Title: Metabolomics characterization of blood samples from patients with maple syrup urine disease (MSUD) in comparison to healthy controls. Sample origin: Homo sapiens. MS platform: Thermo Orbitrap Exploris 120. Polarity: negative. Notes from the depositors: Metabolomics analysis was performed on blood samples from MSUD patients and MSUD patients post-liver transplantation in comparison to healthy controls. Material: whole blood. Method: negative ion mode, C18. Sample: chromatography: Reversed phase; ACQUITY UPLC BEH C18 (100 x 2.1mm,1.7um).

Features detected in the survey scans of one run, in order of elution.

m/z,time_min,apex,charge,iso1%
536.8833,0.42,2.5e6,-,-
520.9091,0.42,2.3e6,-,-
604.8706,0.42,1.6e6,-,-
310.9272,0.42,1.4e6,-,-
374.9060,0.42,1.1e6,-,-
446.9016,0.42,1.1e6,-,-
588.8967,0.42,1.1e6,-,-
620.8443,0.42,1.1e6,-,-
566.9023,0.42,1.0e6,-,-
349.0606,0.42,9.5e5,-,-
582.8761,0.42,9.5e5,-,-
281.0729,0.42,8.8e5,-,-
672.8579,0.42,8.1e5,-,-
417.0476,0.42,7.3e5,-,-
442.8924,0.42,6.4e5,-,-
394.8882,0.42,4.5e5,-,-
598.8500,0.42,3.9e5,-,-
196.9464,0.42,1.4e6,-,-
232.9319,0.42,1.3e6,-,-
368.9066,0.42,1.2e6,-,-
484.8698,0.42,1.2e6,-,-
300.9193,0.42,1.1e6,-,-
348.8955,0.42,1.1e6,-,-
416.8828,0.42,1.0e6,-,-
228.9493,0.42,6.9e5,-,-
327.0096,0.42,6.4e5,-,-
90.9857,0.42,4.6e5,-,-
157.0111,0.42,4.1e5,-,-
259.0224,0.43,3.3e6,-,-
406.8748,0.43,3.0e6,-,-
390.9011,0.43,3.0e6,-,-
300.9318,0.43,2.3e6,-,-
186.9384,0.43,2.3e6,-,-
316.9055,0.43,1.8e6,-,-
474.8619,0.43,1.7e6,-,-
296.9991,0.43,1.5e6,-,-
354.8616,0.43,1.2e6,-,-
306.8978,0.43,1.2e6,-,-
333.0592,0.43,9.7e5,-,-
422.8488,0.43,9.4e5,-,-
